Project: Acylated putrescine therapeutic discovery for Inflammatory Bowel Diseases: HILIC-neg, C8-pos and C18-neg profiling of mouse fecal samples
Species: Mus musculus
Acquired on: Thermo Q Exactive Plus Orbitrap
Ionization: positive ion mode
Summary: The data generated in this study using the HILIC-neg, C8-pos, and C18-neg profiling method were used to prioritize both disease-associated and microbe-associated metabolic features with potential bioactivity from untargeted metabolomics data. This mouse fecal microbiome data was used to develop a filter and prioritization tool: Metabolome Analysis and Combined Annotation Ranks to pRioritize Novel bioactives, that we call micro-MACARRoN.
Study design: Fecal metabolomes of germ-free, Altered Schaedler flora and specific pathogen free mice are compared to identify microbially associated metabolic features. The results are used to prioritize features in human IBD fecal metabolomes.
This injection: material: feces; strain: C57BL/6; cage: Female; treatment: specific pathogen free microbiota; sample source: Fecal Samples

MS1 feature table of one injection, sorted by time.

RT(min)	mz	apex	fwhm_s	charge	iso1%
7.32	657.814	3.5e5	9	-	-
7.32	641.465	3.4e5	7	-	-
7.32	409.347	1.8e6	4	1	29
7.32	560.664	7.8e5	7	-	-
7.32	672.823	4.5e5	7	-	-
7.32	742.210	4.1e5	7	-	-
7.32	942.697	3.7e5	8	-	-
7.33	549.909	5.1e5	6	-	-
7.33	634.141	1.8e6	8	3	68
7.33	741.875	8.8e5	7	-	-
7.33	941.694	6.4e5	8	2	89
7.33	646.426	5.0e5	3	1	41
7.33	620.135	4.4e5	9	-	-
7.33	658.148	4.3e5	9	-	-
7.34	726.531	1.2e6	8	3	111
7.34	630.208	5.4e5	6	2	51
7.34	560.414	5.3e5	8	-	-
7.34	727.534	4.7e5	7	-	-
7.34	920.182	6.2e5	10	-	-
7.34	629.957	4.0e5	7	2	109
7.34	633.807	1.7e6	9	-	-
7.34	442.404	8.1e5	4	-	-
7.34	641.214	4.2e5	8	2	44
7.34	834.265	3.8e5	6	-	-
7.35	549.658	6.6e5	8	2	40
7.36	619.131	1.5e6	10	3	98
7.36	712.525	1.0e6	9	-	-
7.36	919.680	6.7e5	10	-	-
7.36	447.381	3.8e5	4	1	29
7.37	538.651	6.4e5	7	-	-
7.37	538.400	5.6e5	7	2	85
7.37	819.255	4.3e5	7	-	-
7.37	619.800	1.0e6	9	-	-
7.37	549.408	5.8e5	9	-	-
7.37	712.859	5.3e5	7	-	-
7.37	409.365	4.1e5	3	1	30
7.38	920.684	3.9e5	9	-	-
7.38	711.856	1.2e6	8	3	122
7.38	898.671	8.2e5	9	-	-
7.38	618.950	4.7e5	7	-	-
7.38	819.590	4.6e5	8	3	84
7.38	619.201	5.8e5	8	-	-
7.38	238.067	4.4e5	69	-	-
7.39	431.352	1.0e6	4	1	29
7.40	605.125	1.5e6	10	-	-
7.40	897.668	1.4e6	10	2	109
7.40	608.195	7.3e5	7	2	39
7.40	804.914	5.5e5	8	1	23
7.40	650.358	4.8e5	4	2	70
7.40	366.139	4.0e5	4	-	-
7.40	899.172	3.9e5	8	-	-
7.40	697.180	1.6e6	8	3	123
7.40	608.465	1.1e6	4	1	39
7.40	597.439	5.4e5	7	-	-
7.40	566.418	3.7e5	3	-	-
7.41	527.645	5.1e5	7	2	40
7.41	805.249	4.9e5	7	-	-
7.41	527.394	4.1e5	9	2	91
7.42	645.472	1.0e6	4	1	38
7.42	607.944	6.9e5	6	2	72
7.42	369.352	7.4e5	3	1	31
7.42	596.937	6.3e5	7	-	-
7.42	597.689	4.0e5	4	-	-
7.43	804.580	4.4e5	9	1	54
7.43	666.731	3.3e5	7	-	-
7.43	597.188	9.0e5	7	3	111
7.43	586.432	6.5e5	8	-	-
7.43	789.905	6.4e5	7	3	126
7.43	688.551	6.2e5	4	1	58
7.43	1014.741	4.1e5	7	2	112
7.43	706.511	3.4e5	6	3	100
7.44	667.830	1.9e6	9	3	119
7.44	682.505	1.7e6	9	3	120
7.44	586.181	8.7e5	8	2	38
7.44	992.727	4.7e5	7	1	70
7.44	516.388	3.8e5	7	2	80
7.44	575.676	3.4e5	6	-	-
7.44	775.229	9.8e5	7	3	107
7.44	736.697	4.9e5	4	1	60
7.44	516.638	3.6e5	8	-	-
7.45	585.931	7.3e5	7	1	26
7.46	488.431	6.1e5	4	1	31
7.46	598.524	3.9e5	4	-	-
7.46	634.427	3.4e5	4	1	48
7.46	430.404	9.6e5	4	-	-
7.46	575.175	9.5e5	7	-	-
7.46	654.157	7.3e5	9	-	-
7.46	668.833	6.7e5	9	-	-
7.46	797.717	5.5e5	3	1	59
7.46	993.229	5.2e5	7	-	-
7.46	631.493	3.9e5	6	-	-
7.46	691.836	3.6e5	9	3	115
7.46	861.512	8.0e5	4	-	-
7.46	650.536	7.3e5	11	1	44
7.46	564.420	5.1e5	4	-	-
7.46	839.531	5.0e5	4	1	63
7.46	776.232	4.5e5	6	-	-
7.46	437.318	3.4e5	4	1	33
7.47	574.924	6.9e5	7	2	97
7.47	655.975	3.7e5	8	-	-
7.48	760.554	1.0e6	8	3	116
7.48	644.969	3.7e5	8	-	-
7.48	821.519	3.6e5	5	-	-
7.48	746.213	1.5e6	8	-	-
7.48	553.390	9.7e5	4	1	32
7.48	563.918	7.4e5	8	-	-
7.48	970.714	5.1e5	8	2	103
7.48	655.725	4.3e5	7	-	-
7.48	862.516	4.2e5	4	-	-
7.48	478.389	3.9e5	5	1	37
7.48	1099.710	3.9e5	4	-	-
7.49	655.493	6.1e5	9	1	48
7.49	564.168	9.2e5	8	2	34
7.50	653.823	1.4e6	10	-	-
7.51	384.384	4.3e5	4	1	30
7.51	544.509	3.4e5	4	1	42
7.51	644.718	5.7e5	7	2	67
7.51	745.878	1.2e6	8	1	43
7.51	746.547	1.0e6	8	-	-
7.51	516.426	5.9e5	3	1	43
7.52	731.203	1.6e6	7	3	118
7.52	633.712	7.0e5	7	-	-
7.52	644.467	3.6e5	8	-	-
7.52	838.603	3.3e5	5	3	126
7.52	657.593	5.4e5	3	1	47
7.52	633.461	5.0e5	7	2	106
7.53	574.483	1.4e6	11	1	42
7.53	405.373	1.3e6	5	1	30
7.53	569.385	1.2e6	4	1	33
7.53	451.376	1.0e6	4	1	33
7.53	553.162	8.9e5	8	2	37
7.53	446.420	7.8e5	3	1	31
7.53	824.262	7.3e5	7	-	-
7.53	622.956	6.8e5	5	-	-
7.53	429.394	5.5e5	3	-	-
7.53	622.705	8.9e5	7	-	-
7.54	948.701	6.8e5	10	2	98
7.54	442.404	5.5e5	5	1	33
7.54	615.498	5.2e5	8	1	41
7.55	638.479	1.9e6	10	1	29
7.55	402.394	1.6e6	3	1	26
7.55	927.190	1.6e6	9	1	25
7.55	798.549	1.4e6	4	1	44
7.55	444.420	1.3e6	4	1	39
7.55	449.375	1.2e6	4	1	31
7.55	407.350	1.2e6	3	1	29
7.55	541.904	7.5e5	6	2	71
7.55	809.252	6.2e5	7	-	-
7.55	732.206	5.9e5	8	-	-
7.55	530.898	5.4e5	7	-	-
7.55	622.454	5.3e5	7	1	32
7.55	427.378	4.9e5	5	1	28
7.55	824.596	4.4e5	6	-	-
7.55	949.704	4.1e5	8	-	-
7.55	795.580	4.0e5	7	-	-
7.55	716.528	1.6e6	8	3	119
7.55	552.911	7.1e5	8	2	79
7.55	809.921	5.8e5	7	-	-
7.55	623.206	4.0e5	5	-	-
7.55	458.436	3.4e5	4	1	42
7.56	823.927	4.4e5	7	-	-
7.56	1066.276	3.3e5	7	-	-
7.56	702.521	1.6e6	8	-	-
7.56	926.688	1.4e6	9	1	60
7.56	542.155	8.2e5	8	-	-
7.56	600.943	6.8e5	8	2	44
7.56	636.460	5.3e5	10	-	-
7.57	611.698	9.3e5	8	2	46
7.57	611.448	7.0e5	7	2	97
7.57	810.255	3.7e5	7	-	-
7.58	591.417	1.2e6	6	1	40
7.58	567.421	1.1e6	13	-	-
7.58	570.438	1.1e6	4	-	-
7.58	653.454	9.4e5	5	1	45
7.58	794.576	8.2e5	7	3	131
7.58	809.586	7.6e5	8	-	-
7.58	1022.752	3.6e5	9	-	-
7.58	780.570	8.7e5	9	-	-
7.59	600.692	9.0e5	7	-	-
7.59	627.539	3.5e5	6	-	-
7.59	688.514	3.2e5	6	-	-
7.59	519.891	4.2e5	8	-	-
7.59	531.149	6.4e5	7	-	-
7.59	670.485	3.4e5	7	-	-
7.60	631.491	1.4e6	4	1	45
7.60	626.535	8.4e5	6	-	-
7.60	779.901	8.3e5	9	3	140
7.60	688.180	6.7e5	10	-	-
7.60	687.177	1.9e6	10	3	124
7.60	589.685	1.1e6	8	-	-
7.60	589.434	9.1e5	8	-	-
7.60	435.344	6.4e5	6	1	34
7.60	780.904	4.6e5	7	-	-
7.60	1021.748	4.5e5	7	2	98
7.60	601.193	3.9e5	7	-	-
7.61	520.142	4.3e5	9	-	-
7.61	590.187	3.6e5	9	-	-
7.62	589.936	8.1e5	7	-	-
7.62	670.235	3.6e5	6	2	53
7.62	641.353	3.5e5	3	2	51
